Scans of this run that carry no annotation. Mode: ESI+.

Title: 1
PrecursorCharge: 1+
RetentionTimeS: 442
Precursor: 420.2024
mz_values: [220.248, 291.282, 318.373, 357.421, 369.425, 374.430, 385.342, 388.364, 402.484, 403.347]
intensity_values: [156, 254, 121, 165, 123, 483, 174, 298, 568, 999]

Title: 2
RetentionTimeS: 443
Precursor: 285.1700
mz_values: [121.124, 123.065, 149.156, 167.083, 225.250, 243.270, 249.283, 253.260, 267.310, 268.301]
intensity_values: [97, 86, 92, 256, 192, 108, 103, 81, 999, 339]

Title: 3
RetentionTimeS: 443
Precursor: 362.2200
mz_values: [97.065, 99.044, 101.060, 247.166, 278.064, 279.048, 291.193, 292.201, 320.198, 344.234]
intensity_values: [319, 395, 202, 999, 324, 477, 449, 493, 272, 388]

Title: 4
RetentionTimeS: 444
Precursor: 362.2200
mz_values: [97.111, 99.051, 123.075, 141.151, 157.078, 167.179, 247.231, 279.242, 343.300, 345.362]
intensity_values: [93, 201, 189, 113, 90, 89, 185, 91, 132, 999]

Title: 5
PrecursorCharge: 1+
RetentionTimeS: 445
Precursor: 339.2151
mz_values: [251.277, 263.227, 263.948, 279.285, 283.278, 293.290, 303.294, 307.246, 309.311, 321.348]
intensity_values: [24, 999, 71, 35, 67, 56, 41, 53, 123, 157]

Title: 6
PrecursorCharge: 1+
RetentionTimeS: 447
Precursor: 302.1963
mz_values: [135.080, 136.075, 149.060, 218.128, 242.089, 270.078, 270.143, 275.176, 284.167, 290.316]
intensity_values: [78, 367, 310, 131, 108, 999, 91, 799, 166, 78]

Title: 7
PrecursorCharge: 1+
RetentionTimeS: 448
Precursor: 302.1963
mz_values: [140.129, 149.156, 170.794, 217.254, 221.248, 226.211, 239.172, 267.326, 270.322, 285.312]
intensity_values: [100, 93, 85, 56, 122, 115, 113, 151, 237, 999]

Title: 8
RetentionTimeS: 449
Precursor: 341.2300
mz_values: [169.218, 239.290, 253.306, 277.275, 281.279, 295.342, 305.353, 309.357, 313.125, 323.364]
intensity_values: [22, 26, 78, 100, 75, 77, 175, 999, 20, 519]

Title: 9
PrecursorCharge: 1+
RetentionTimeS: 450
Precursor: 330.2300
mz_values: [225.265, 242.305, 255.301, 267.270, 270.296, 285.345, 295.352, 298.328, 312.304, 313.304]
intensity_values: [225, 153, 211, 732, 470, 805, 257, 179, 883, 999]

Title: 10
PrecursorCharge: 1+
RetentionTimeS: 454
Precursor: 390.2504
mz_values: [169.176, 260.280, 284.320, 307.334, 316.341, 327.348, 345.341, 360.419, 372.393, 373.380]
intensity_values: [83, 152, 45, 114, 99, 105, 78, 67, 999, 99]

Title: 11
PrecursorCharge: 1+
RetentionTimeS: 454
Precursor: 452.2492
mz_values: [113.041, 341.249, 381.403, 388.359, 389.371, 406.319, 407.347, 420.333, 434.390, 435.301]
intensity_values: [43, 27, 27, 441, 999, 192, 350, 32, 208, 116]

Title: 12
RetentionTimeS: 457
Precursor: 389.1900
mz_values: [105.106, 106.123, 107.131, 127.080, 264.239, 265.293, 281.242, 282.205, 283.226, 371.421]
intensity_values: [999, 562, 178, 225, 176, 202, 87, 348, 567, 282]

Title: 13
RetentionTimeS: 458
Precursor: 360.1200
mz_values: [277.178, 297.342, 300.361, 301.341, 314.368, 315.316, 328.319, 341.391, 342.374, 343.333]
intensity_values: [232, 917, 219, 146, 556, 785, 390, 331, 999, 976]

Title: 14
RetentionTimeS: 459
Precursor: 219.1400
mz_values: [107.110, 113.139, 149.100, 159.146, 161.176, 163.186, 175.197, 177.208, 191.231, 201.181]
intensity_values: [109, 80, 127, 80, 111, 84, 130, 190, 210, 999]

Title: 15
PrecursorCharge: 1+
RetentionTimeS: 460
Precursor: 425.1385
mz_values: [235.227, 277.298, 322.327, 323.297, 324.326, 351.347, 365.363, 379.428, 381.439, 407.458]
intensity_values: [262, 315, 393, 999, 380, 274, 272, 499, 232, 842]

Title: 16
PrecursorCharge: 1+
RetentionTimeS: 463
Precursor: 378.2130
mz_values: [97.096, 99.077, 113.037, 115.109, 248.147, 277.318, 315.321, 333.410, 360.393, 361.368]
intensity_values: [175, 255, 179, 172, 217, 204, 204, 198, 999, 375]

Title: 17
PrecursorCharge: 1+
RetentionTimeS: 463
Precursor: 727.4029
mz_values: [133.086, 160.019, 163.073, 171.138, 172.142, 177.113, 195.035, 339.133, 409.161, 595.749]
intensity_values: [261, 65, 61, 999, 162, 78, 75, 59, 126, 61]

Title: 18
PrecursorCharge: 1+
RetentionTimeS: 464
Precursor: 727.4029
mz_values: [277.193, 309.364, 341.298, 667.398, 669.563, 695.621, 709.452, 710.629, 718.440, 719.173]
intensity_values: [281, 387, 999, 139, 109, 127, 268, 140, 190, 104]

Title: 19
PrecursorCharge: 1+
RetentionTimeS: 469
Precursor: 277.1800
mz_values: [149.023, 149.060, 163.073, 165.089, 221.081, 231.138, 233.151, 245.151, 247.167, 277.176]
intensity_values: [267, 113, 34, 25, 22, 21, 58, 466, 57, 999]

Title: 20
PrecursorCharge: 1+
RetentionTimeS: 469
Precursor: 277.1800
mz_values: [149.111, 181.232, 203.144, 205.192, 231.225, 245.267, 246.242, 247.288, 249.281, 259.286]
intensity_values: [527, 39, 424, 270, 115, 999, 47, 182, 87, 669]

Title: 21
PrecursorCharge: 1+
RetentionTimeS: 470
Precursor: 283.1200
mz_values: [111.112, 119.098, 129.110, 137.100, 147.115, 211.153, 227.220, 247.276, 265.253, 265.975]
intensity_values: [39, 376, 86, 40, 51, 208, 183, 39, 999, 162]

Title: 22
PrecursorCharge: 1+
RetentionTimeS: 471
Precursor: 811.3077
mz_values: [208.129, 409.413, 604.016, 604.837, 626.780, 713.891, 724.863, 751.407, 779.685, 793.815]
intensity_values: [868, 554, 373, 460, 463, 465, 999, 292, 594, 961]

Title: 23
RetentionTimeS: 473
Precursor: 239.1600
mz_values: [123.143, 124.165, 137.109, 139.162, 166.207, 181.223, 203.191, 211.200, 221.262, 222.229]
intensity_values: [41, 42, 146, 59, 85, 79, 87, 50, 999, 109]

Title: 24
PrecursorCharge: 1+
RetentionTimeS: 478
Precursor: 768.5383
mz_values: [433.427, 494.532, 601.724, 629.424, 681.633, 702.444, 704.439, 722.593, 733.583, 751.540]
intensity_values: [315, 225, 399, 267, 297, 260, 286, 260, 999, 622]

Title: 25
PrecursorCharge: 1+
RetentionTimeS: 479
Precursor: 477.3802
mz_values: [364.419, 365.436, 376.368, 377.365, 378.357, 419.361, 432.488, 441.500, 459.534, 460.411]
intensity_values: [259, 57, 999, 680, 141, 44, 30, 21, 41, 29]

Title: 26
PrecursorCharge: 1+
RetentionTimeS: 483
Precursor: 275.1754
mz_values: [215.275, 217.277, 219.239, 219.969, 229.292, 233.264, 258.187]
intensity_values: [59, 92, 999, 72, 106, 137, 110]

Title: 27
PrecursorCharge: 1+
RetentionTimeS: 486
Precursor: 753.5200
mz_values: [106.911, 108.899, 217.785, 245.120, 293.169, 295.815, 376.261, 377.263, 378.266, 390.752]
intensity_values: [68, 65, 69, 82, 95, 67, 590, 999, 480, 66]

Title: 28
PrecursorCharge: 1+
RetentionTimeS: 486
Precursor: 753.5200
mz_values: [376.390, 377.376, 378.371]
intensity_values: [587, 999, 629]

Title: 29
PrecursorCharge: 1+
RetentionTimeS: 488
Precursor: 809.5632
mz_values: [357.176, 413.155, 434.372, 436.092, 521.526, 665.645, 724.208, 777.766, 791.582, 792.660]
intensity_values: [65, 62, 999, 64, 80, 77, 105, 79, 74, 94]

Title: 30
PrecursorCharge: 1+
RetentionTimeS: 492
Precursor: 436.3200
mz_values: [335.749, 361.291, 376.415, 377.386, 378.405, 406.446, 418.423, 419.343]
intensity_values: [24, 24, 256, 999, 170, 27, 117, 549]

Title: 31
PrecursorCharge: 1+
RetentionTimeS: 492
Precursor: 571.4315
mz_values: [124.140, 195.103, 196.206, 196.819]
intensity_values: [251, 91, 999, 112]

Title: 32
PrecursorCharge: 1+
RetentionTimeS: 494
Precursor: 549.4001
mz_values: [98.097, 156.138, 174.149, 376.260]
intensity_values: [102, 999, 434, 75]

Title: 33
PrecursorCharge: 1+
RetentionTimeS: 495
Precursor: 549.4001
mz_values: [156.163, 174.224, 376.403, 377.327, 531.552, 532.540]
intensity_values: [79, 182, 529, 29, 999, 24]

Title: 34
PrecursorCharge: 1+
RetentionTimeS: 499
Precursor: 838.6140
mz_values: [208.110, 631.913, 653.897, 740.760, 751.840, 781.051, 811.558, 820.686, 821.464, 830.304]
intensity_values: [431, 559, 618, 269, 999, 144, 160, 390, 280, 193]

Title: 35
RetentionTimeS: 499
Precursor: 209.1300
mz_values: [123.152, 126.094, 163.209, 168.078, 177.175, 181.194, 191.214]
intensity_values: [72, 378, 168, 22, 36, 302, 999]

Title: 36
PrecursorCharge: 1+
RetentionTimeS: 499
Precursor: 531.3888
mz_values: [376.445, 377.096]
intensity_values: [999, 102]

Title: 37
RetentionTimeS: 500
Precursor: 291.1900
mz_values: [189.120, 209.190, 211.264, 218.278, 233.287, 235.259, 245.243, 246.092, 273.270, 274.336]
intensity_values: [148, 440, 55, 54, 220, 129, 282, 64, 999, 376]

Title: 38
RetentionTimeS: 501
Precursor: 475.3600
mz_values: [100.112, 376.260, 475.364]
intensity_values: [697, 999, 197]

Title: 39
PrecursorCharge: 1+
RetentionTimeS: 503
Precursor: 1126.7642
mz_values: [757.714, 787.564, 885.971, 1017.732, 1021.994, 1039.922, 1054.734, 1082.319, 1108.786, 1109.940]
intensity_values: [144, 111, 144, 157, 117, 132, 115, 152, 999, 190]

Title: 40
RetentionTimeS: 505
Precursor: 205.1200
mz_values: [71.098, 107.121, 133.142, 145.185, 159.187, 163.938, 169.138, 177.200, 187.131, 187.899]
intensity_values: [109, 58, 89, 44, 84, 64, 58, 635, 999, 290]

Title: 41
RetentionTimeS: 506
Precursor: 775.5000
mz_values: [382.210, 398.242, 399.245, 400.248]
intensity_values: [37, 617, 999, 592]

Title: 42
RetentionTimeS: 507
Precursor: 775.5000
mz_values: [398.345, 399.335, 400.303]
intensity_values: [539, 999, 588]

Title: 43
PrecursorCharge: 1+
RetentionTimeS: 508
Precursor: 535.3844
mz_values: [142.123, 160.133, 376.260]
intensity_values: [999, 540, 128]

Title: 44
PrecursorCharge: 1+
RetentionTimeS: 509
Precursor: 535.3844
mz_values: [142.123, 160.163, 376.386, 517.511, 518.493]
intensity_values: [53, 112, 759, 999, 22]

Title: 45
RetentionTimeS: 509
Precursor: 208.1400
mz_values: [135.137, 135.874, 152.068, 160.198, 163.203, 165.167, 166.167, 173.221, 181.055]
intensity_values: [72, 103, 544, 133, 462, 147, 999, 151, 67]

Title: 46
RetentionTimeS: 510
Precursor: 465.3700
mz_values: [335.236, 376.398, 377.402, 378.396, 391.431, 405.411, 414.471, 421.261, 433.381, 447.223]
intensity_values: [129, 500, 999, 674, 38, 71, 73, 39, 54, 159]

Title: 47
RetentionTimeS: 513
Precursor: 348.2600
mz_values: [91.055, 136.062, 209.129, 218.129, 256.262, 264.134, 265.191, 292.202, 306.182, 348.265]
intensity_values: [21, 109, 33, 10, 13, 22, 13, 508, 53, 999]

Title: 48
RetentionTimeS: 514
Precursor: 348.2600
mz_values: [135.972, 213.232, 264.259, 285.173, 288.154, 292.293, 306.302, 316.248, 330.373, 331.356]
intensity_values: [182, 117, 235, 120, 82, 999, 704, 174, 850, 212]

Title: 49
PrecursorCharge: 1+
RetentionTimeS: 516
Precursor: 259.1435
mz_values: [149.198, 175.166, 199.247, 201.223, 203.133, 215.188, 217.145, 217.897, 231.286, 241.227]
intensity_values: [46, 50, 37, 85, 718, 78, 999, 102, 87, 252]

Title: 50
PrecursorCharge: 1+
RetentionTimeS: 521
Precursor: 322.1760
mz_values: [210.189, 220.253, 246.269, 248.292, 263.279, 270.980, 277.334, 304.333, 305.373, 313.903]
intensity_values: [74, 83, 68, 303, 105, 75, 338, 999, 226, 127]

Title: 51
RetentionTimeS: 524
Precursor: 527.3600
mz_values: [152.107, 298.915, 314.919, 331.928, 332.931, 355.928, 356.930, 485.893, 486.892, 527.359]
intensity_values: [477, 650, 439, 508, 521, 570, 886, 461, 401, 999]

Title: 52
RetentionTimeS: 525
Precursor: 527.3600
mz_values: [152.136, 411.488, 437.372, 453.475, 467.384, 469.498, 482.527, 495.382, 509.482, 510.395]
intensity_values: [972, 290, 203, 236, 400, 436, 179, 400, 999, 204]

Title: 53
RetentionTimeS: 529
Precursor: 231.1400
mz_values: [119.152, 121.113, 123.131, 137.181, 147.165, 173.127, 175.222, 189.244, 203.261, 213.224]
intensity_values: [71, 454, 375, 191, 128, 114, 999, 757, 341, 383]

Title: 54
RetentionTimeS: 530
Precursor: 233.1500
mz_values: [135.080, 149.060, 149.096, 175.112, 177.091, 187.112, 191.107, 205.122, 215.143, 233.154]
intensity_values: [483, 255, 44, 41, 59, 81, 65, 125, 209, 999]

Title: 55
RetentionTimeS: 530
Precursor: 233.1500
mz_values: [135.137, 149.137, 161.152, 175.157, 177.151, 187.174, 189.196, 191.235, 205.213, 215.224]
intensity_values: [456, 308, 49, 67, 98, 101, 48, 89, 212, 999]

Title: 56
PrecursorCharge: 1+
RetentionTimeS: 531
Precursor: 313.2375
mz_values: [99.104, 171.098, 191.120, 207.194, 225.243, 267.294, 277.246, 283.235, 295.283, 296.180]
intensity_values: [175, 140, 112, 108, 300, 265, 115, 354, 999, 84]

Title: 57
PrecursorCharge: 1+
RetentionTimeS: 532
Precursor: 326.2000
mz_values: [165.130, 177.079, 179.127, 207.182, 225.214, 265.209, 268.330, 280.338, 308.385, 309.366]
intensity_values: [138, 68, 142, 720, 137, 75, 69, 221, 999, 780]

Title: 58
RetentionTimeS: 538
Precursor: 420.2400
mz_values: [319.381, 375.416, 402.394, 403.369]
intensity_values: [26, 333, 155, 999]

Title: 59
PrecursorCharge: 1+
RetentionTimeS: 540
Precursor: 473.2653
mz_values: [253.251, 265.230, 374.326, 409.433, 413.321, 417.365, 441.440, 454.463, 455.398, 456.311]
intensity_values: [279, 274, 999, 273, 304, 644, 544, 284, 590, 427]

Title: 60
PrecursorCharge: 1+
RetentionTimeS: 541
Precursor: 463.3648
mz_values: [376.402, 377.087, 387.422, 403.372, 404.392, 405.430, 407.298, 418.419, 431.491, 446.346]
intensity_values: [999, 71, 32, 39, 28, 84, 58, 303, 38, 209]

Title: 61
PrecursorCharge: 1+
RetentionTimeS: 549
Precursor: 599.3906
mz_values: [184.210, 216.241, 224.278, 298.276, 302.284, 385.394, 416.357, 467.505, 538.491, 581.426]
intensity_values: [61, 644, 46, 558, 319, 490, 397, 999, 71, 66]

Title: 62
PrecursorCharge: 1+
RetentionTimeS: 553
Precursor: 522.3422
mz_values: [209.182, 410.443, 459.496, 464.554, 477.478, 487.554, 490.442, 503.775, 504.549, 505.371]
intensity_values: [360, 40, 374, 50, 999, 53, 62, 49, 228, 213]

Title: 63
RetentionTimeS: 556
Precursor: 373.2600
mz_values: [235.223, 243.274, 250.275, 290.362, 295.749, 302.377, 313.378, 327.367, 355.410, 356.375]
intensity_values: [69, 46, 40, 88, 40, 55, 95, 104, 794, 999]

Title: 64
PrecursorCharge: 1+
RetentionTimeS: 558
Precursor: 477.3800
mz_values: [102.112, 209.187, 309.241, 376.343, 390.383, 439.415, 440.433, 441.445, 459.418, 460.415]
intensity_values: [66, 999, 47, 59, 234, 292, 75, 49, 117, 74]

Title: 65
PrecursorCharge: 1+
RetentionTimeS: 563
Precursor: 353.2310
mz_values: [171.151, 237.139, 279.283, 293.346, 295.280, 307.364, 317.354, 321.313, 335.367, 336.307]
intensity_values: [158, 84, 95, 154, 83, 296, 168, 236, 999, 88]

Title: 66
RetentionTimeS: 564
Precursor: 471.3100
mz_values: [302.306, 331.308, 371.342, 411.426, 412.324, 415.390, 424.437, 426.352, 441.432, 453.443]
intensity_values: [76, 177, 999, 37, 39, 47, 178, 125, 111, 80]

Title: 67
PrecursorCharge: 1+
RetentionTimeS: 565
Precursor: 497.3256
mz_values: [91.009, 116.107, 142.126, 260.319, 329.021, 393.663, 401.215, 410.221, 413.249, 460.718]
intensity_values: [36, 140, 38, 35, 31, 30, 37, 999, 33, 46]

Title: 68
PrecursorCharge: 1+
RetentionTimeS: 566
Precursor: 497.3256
mz_values: [410.331, 423.433, 437.446, 439.433, 451.468, 452.439, 465.395, 478.457, 479.421, 480.464]
intensity_values: [999, 41, 82, 133, 57, 55, 66, 51, 249, 100]

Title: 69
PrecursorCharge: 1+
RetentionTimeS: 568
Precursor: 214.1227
mz_values: [140.181, 150.142, 151.006, 155.119, 157.180, 158.177, 158.835, 169.810, 172.180, 173.131]
intensity_values: [80, 145, 99, 244, 230, 999, 122, 34, 82, 41]

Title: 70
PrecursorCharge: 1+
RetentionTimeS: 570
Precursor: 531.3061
mz_values: [376.372, 387.313, 390.376, 467.467, 471.354, 473.458, 495.551, 499.531, 513.447, 514.405]
intensity_values: [782, 555, 521, 236, 999, 585, 236, 652, 902, 510]

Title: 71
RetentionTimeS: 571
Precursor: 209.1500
mz_values: [133.165, 139.138, 149.185, 154.153, 166.174, 167.187, 168.026]
intensity_values: [22, 420, 443, 31, 78, 999, 43]

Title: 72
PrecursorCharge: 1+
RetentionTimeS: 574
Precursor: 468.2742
mz_values: [384.379, 405.363, 410.456, 422.423, 423.436, 433.469, 436.460, 449.462, 450.433, 451.411]
intensity_values: [216, 333, 440, 238, 740, 277, 189, 287, 999, 378]

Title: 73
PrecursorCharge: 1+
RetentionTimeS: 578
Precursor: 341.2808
mz_values: [123.133, 132.144, 179.215, 191.212, 211.223, 219.277, 273.343, 292.203, 295.295, 311.172]
intensity_values: [52, 999, 36, 148, 67, 54, 62, 112, 191, 56]

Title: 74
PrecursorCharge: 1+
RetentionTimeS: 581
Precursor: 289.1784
mz_values: [149.164, 167.209, 203.200, 219.205, 233.244, 243.297, 247.280, 259.295, 271.288, 272.260]
intensity_values: [127, 66, 60, 44, 89, 99, 47, 341, 999, 97]

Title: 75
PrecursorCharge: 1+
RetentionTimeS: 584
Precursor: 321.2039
mz_values: [245.250, 289.240, 291.299, 303.322]
intensity_values: [999, 48, 109, 111]

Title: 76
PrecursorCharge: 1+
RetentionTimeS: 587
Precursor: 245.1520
mz_values: [123.126, 135.177, 149.156, 171.135, 175.148, 185.235, 189.222, 203.195, 217.232, 228.251]
intensity_values: [318, 221, 640, 218, 378, 218, 665, 733, 999, 242]

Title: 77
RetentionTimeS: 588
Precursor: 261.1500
mz_values: [139.112, 185.232, 201.192, 205.223, 215.229, 217.250, 219.227, 233.280, 243.233, 244.140]
intensity_values: [302, 126, 95, 94, 346, 117, 103, 259, 999, 84]

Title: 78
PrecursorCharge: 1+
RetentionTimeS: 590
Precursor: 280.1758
mz_values: [89.048, 145.040, 150.907, 207.197, 208.161, 263.210]
intensity_values: [349, 999, 252, 215, 21, 782]

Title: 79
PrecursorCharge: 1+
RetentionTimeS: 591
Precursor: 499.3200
mz_values: [367.370, 412.436, 439.240, 441.521, 453.110, 454.378, 467.274, 481.419, 482.551, 490.867]
intensity_values: [144, 999, 226, 212, 214, 409, 199, 669, 288, 146]

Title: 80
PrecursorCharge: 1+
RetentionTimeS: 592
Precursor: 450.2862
mz_values: [376.432, 387.464, 404.450, 405.425, 431.658, 433.456, 434.329]
intensity_values: [20, 25, 37, 282, 26, 999, 27]

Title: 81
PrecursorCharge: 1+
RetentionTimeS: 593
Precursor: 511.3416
mz_values: [406.428, 410.343, 412.361, 435.363, 451.433, 453.490, 466.511, 479.342, 493.388, 494.379]
intensity_values: [109, 395, 763, 132, 131, 999, 141, 94, 408, 191]

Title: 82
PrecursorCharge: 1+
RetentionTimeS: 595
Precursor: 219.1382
mz_values: [131.135, 145.127, 149.161, 151.185, 159.132, 163.164, 173.205, 178.193, 201.158, 202.199]
intensity_values: [25, 71, 213, 43, 67, 119, 43, 37, 999, 132]

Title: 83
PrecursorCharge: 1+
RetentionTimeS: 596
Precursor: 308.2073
mz_values: [193.052, 194.205, 208.245, 224.279, 252.236, 271.109, 272.174, 276.205, 290.277, 291.264]
intensity_values: [117, 87, 93, 156, 181, 445, 179, 114, 999, 243]

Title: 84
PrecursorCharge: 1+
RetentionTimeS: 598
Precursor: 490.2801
mz_values: [387.408, 413.442, 427.367, 430.459, 432.421, 445.440, 455.511, 458.347, 472.499, 473.433]
intensity_values: [121, 296, 327, 143, 126, 361, 149, 220, 999, 955]

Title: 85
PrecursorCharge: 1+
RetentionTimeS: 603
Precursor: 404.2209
mz_values: [154.085, 251.161, 292.202, 302.186, 320.197, 343.274, 376.260, 386.207, 386.275]
intensity_values: [25, 37, 210, 122, 67, 31, 999, 22, 29]

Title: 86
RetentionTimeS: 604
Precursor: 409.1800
mz_values: [306.349, 349.353, 351.426, 363.436, 364.332, 373.461, 377.374, 390.439, 391.399, 392.354]
intensity_values: [99, 184, 138, 178, 104, 104, 161, 378, 999, 199]

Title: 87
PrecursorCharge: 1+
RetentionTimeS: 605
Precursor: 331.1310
mz_values: [175.085, 181.191, 209.180, 227.137, 231.199, 253.223, 273.282, 275.188, 313.390, 314.331]
intensity_values: [531, 67, 45, 95, 356, 46, 40, 999, 252, 41]

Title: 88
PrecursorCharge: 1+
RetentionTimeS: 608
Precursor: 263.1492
mz_values: [123.151, 141.135, 151.123, 165.207, 193.203, 221.243, 246.184]
intensity_values: [35, 999, 27, 27, 26, 111, 68]

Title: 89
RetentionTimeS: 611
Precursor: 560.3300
mz_values: [156.173, 174.189, 479.522, 497.534, 502.523, 515.561, 525.447, 528.555, 542.512, 543.451]
intensity_values: [439, 999, 65, 145, 70, 88, 95, 72, 805, 169]

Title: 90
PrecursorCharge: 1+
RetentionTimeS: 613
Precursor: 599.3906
mz_values: [184.220, 184.933, 216.172, 216.794, 298.312, 302.336, 385.378, 459.428, 467.528, 499.466]
intensity_values: [454, 45, 376, 50, 999, 231, 195, 78, 322, 696]

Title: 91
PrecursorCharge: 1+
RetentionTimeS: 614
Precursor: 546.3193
mz_values: [142.097, 160.135, 444.454, 470.518, 483.381, 486.424, 501.479, 511.484, 528.509, 529.509]
intensity_values: [320, 586, 80, 77, 117, 119, 76, 83, 999, 183]

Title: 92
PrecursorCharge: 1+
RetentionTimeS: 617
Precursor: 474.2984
mz_values: [303.337, 335.398, 362.389, 387.367, 397.430, 411.419, 429.413, 439.458, 456.260, 457.323]
intensity_values: [152, 352, 698, 731, 136, 571, 504, 136, 999, 438]

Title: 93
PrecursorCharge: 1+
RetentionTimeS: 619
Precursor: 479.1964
mz_values: [367.180, 391.395, 423.260, 424.282, 447.325, 460.416, 461.454]
intensity_values: [41, 20, 999, 25, 172, 27, 76]

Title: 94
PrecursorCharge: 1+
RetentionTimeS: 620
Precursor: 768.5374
mz_values: [302.285, 385.377, 411.504, 467.472, 468.437, 485.521, 585.550, 707.734, 750.683, 751.704]
intensity_values: [62, 479, 25, 999, 29, 41, 576, 54, 87, 27]

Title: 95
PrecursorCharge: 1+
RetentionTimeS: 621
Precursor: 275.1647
mz_values: [125.096, 135.081, 149.060, 153.091, 175.015, 201.127, 229.159, 247.169, 257.153, 275.161]
intensity_values: [104, 146, 419, 328, 320, 98, 603, 99, 397, 999]

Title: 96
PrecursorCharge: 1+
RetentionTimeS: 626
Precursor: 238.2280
mz_values: [124.120, 138.144, 139.157, 141.130, 166.209, 178.224, 195.183, 196.100, 220.249, 221.257]
intensity_values: [165, 139, 233, 23, 476, 28, 47, 65, 119, 999]

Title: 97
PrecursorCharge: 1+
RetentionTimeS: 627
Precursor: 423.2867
mz_values: [96.117, 310.349, 321.338, 322.305, 339.357, 350.364, 363.397, 377.465, 378.417, 405.471]
intensity_values: [304, 98, 172, 381, 115, 999, 121, 133, 300, 383]

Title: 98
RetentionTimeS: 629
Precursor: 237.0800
mz_values: [116.968, 134.979, 152.989, 179.143, 181.122, 195.036, 219.174, 237.084]
intensity_values: [544, 81, 23, 23, 23, 999, 37, 116]

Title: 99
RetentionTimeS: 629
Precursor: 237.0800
mz_values: [137.048, 139.166, 151.179, 154.194, 167.154, 177.072, 178.025, 195.129, 195.784, 220.281]
intensity_values: [44, 38, 39, 37, 74, 74, 21, 999, 120, 31]

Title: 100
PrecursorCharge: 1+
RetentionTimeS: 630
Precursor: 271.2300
mz_values: [135.134, 149.139, 155.138, 187.204, 197.202, 225.219, 230.282, 235.296, 253.314, 254.313]
intensity_values: [49, 99, 38, 41, 102, 212, 35, 151, 999, 329]

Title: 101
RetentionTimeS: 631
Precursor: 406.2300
mz_values: [227.173, 288.150, 304.310, 305.291, 306.370, 322.366, 361.369, 388.394, 389.420]
intensity_values: [112, 27, 999, 98, 71, 59, 27, 158, 30]

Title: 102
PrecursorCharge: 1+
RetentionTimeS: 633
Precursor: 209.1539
mz_values: [95.105, 109.074, 123.111, 149.160, 152.169, 153.128, 167.195, 177.230, 179.145, 191.242]
intensity_values: [63, 57, 117, 144, 38, 174, 109, 80, 42, 999]

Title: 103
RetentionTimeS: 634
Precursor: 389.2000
mz_values: [149.059, 189.091, 278.988, 283.133, 304.163, 305.168, 310.156, 331.130, 332.134, 333.136]
intensity_values: [29, 66, 26, 35, 53, 126, 24, 37, 298, 999]

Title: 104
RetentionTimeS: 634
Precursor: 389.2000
mz_values: [304.283, 305.343, 331.290, 332.273, 333.285, 357.328, 371.448]
intensity_values: [20, 30, 83, 452, 999, 54, 47]

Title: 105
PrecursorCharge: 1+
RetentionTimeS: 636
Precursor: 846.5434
mz_values: [199.192, 631.490, 661.848, 829.723, 830.672]
intensity_values: [115, 20, 149, 999, 28]

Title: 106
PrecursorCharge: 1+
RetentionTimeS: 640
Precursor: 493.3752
mz_values: [392.398, 393.414, 394.422, 476.552]
intensity_values: [999, 260, 107, 30]

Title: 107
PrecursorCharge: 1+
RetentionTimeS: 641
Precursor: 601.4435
mz_values: [138.111, 138.829, 210.253, 210.956, 392.388]
intensity_values: [288, 29, 999, 125, 34]

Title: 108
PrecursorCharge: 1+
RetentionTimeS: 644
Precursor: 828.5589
mz_values: [224.128, 546.365, 643.925, 657.196, 741.752, 768.588, 783.885, 792.685, 810.657, 811.497]
intensity_values: [175, 249, 999, 129, 896, 163, 120, 155, 247, 497]

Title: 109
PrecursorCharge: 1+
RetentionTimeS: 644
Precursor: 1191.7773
mz_values: [575.209, 582.880, 701.734, 902.889, 903.583, 1042.487, 1097.369, 1106.747, 1131.434, 1149.249]
intensity_values: [451, 594, 809, 667, 581, 999, 621, 709, 558, 785]

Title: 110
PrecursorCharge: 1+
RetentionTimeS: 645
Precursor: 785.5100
mz_values: [199.249, 375.397, 392.412, 393.350, 394.402, 753.653, 755.456, 767.559, 768.712, 777.365]
intensity_values: [287, 135, 536, 999, 744, 166, 220, 759, 429, 441]

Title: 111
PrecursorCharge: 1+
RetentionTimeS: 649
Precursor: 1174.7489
mz_values: [665.699, 779.542, 862.872, 877.013, 910.079, 942.755, 1053.628, 1087.501, 1114.916, 1153.674]
intensity_values: [486, 999, 925, 510, 635, 600, 732, 565, 516, 544]

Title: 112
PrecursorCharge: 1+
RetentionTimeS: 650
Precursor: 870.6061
mz_values: [305.352, 684.742, 685.822, 783.879, 785.686, 803.720, 826.876, 852.690, 853.503, 854.227]
intensity_values: [56, 93, 999, 59, 53, 346, 80, 77, 81, 79]

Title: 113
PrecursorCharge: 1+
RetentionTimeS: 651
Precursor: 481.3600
mz_values: [392.406, 393.373, 394.355, 463.482]
intensity_values: [268, 999, 381, 55]

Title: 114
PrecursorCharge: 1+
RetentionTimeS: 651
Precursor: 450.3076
mz_values: [156.013, 168.808, 251.216, 308.197, 374.243, 392.254, 450.309]
intensity_values: [37, 44, 45, 492, 284, 999, 126]

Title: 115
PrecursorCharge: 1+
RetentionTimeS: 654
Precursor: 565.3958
mz_values: [156.193, 392.420, 393.287, 547.544]
intensity_values: [105, 999, 35, 628]

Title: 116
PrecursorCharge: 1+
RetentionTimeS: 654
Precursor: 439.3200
mz_values: [308.197, 309.200, 310.203, 327.078, 374.240, 375.244, 376.249, 383.143, 393.260, 394.259]
intensity_values: [203, 690, 999, 127, 75, 103, 547, 57, 94, 355]

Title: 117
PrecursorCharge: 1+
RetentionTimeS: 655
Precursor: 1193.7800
mz_values: [881.981, 1049.460, 1072.891, 1100.341, 1106.787, 1133.802, 1144.961, 1167.325, 1176.055, 1185.707]
intensity_values: [307, 230, 571, 403, 265, 297, 226, 327, 999, 331]

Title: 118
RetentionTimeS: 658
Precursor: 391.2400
mz_values: [289.178, 306.181, 307.185, 308.168, 363.247, 391.243]
intensity_values: [91, 537, 648, 24, 20, 999]

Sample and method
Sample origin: Homo sapiens
Mass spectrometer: LTQ Orbitrap Velos
Run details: treatment: mock infection; time: 24 h; material: primary human airway epithelial cells; method: lipidomics LC-MS/MS positive mode, HSS T3 column, LTQ Orbitrap Velos
Project: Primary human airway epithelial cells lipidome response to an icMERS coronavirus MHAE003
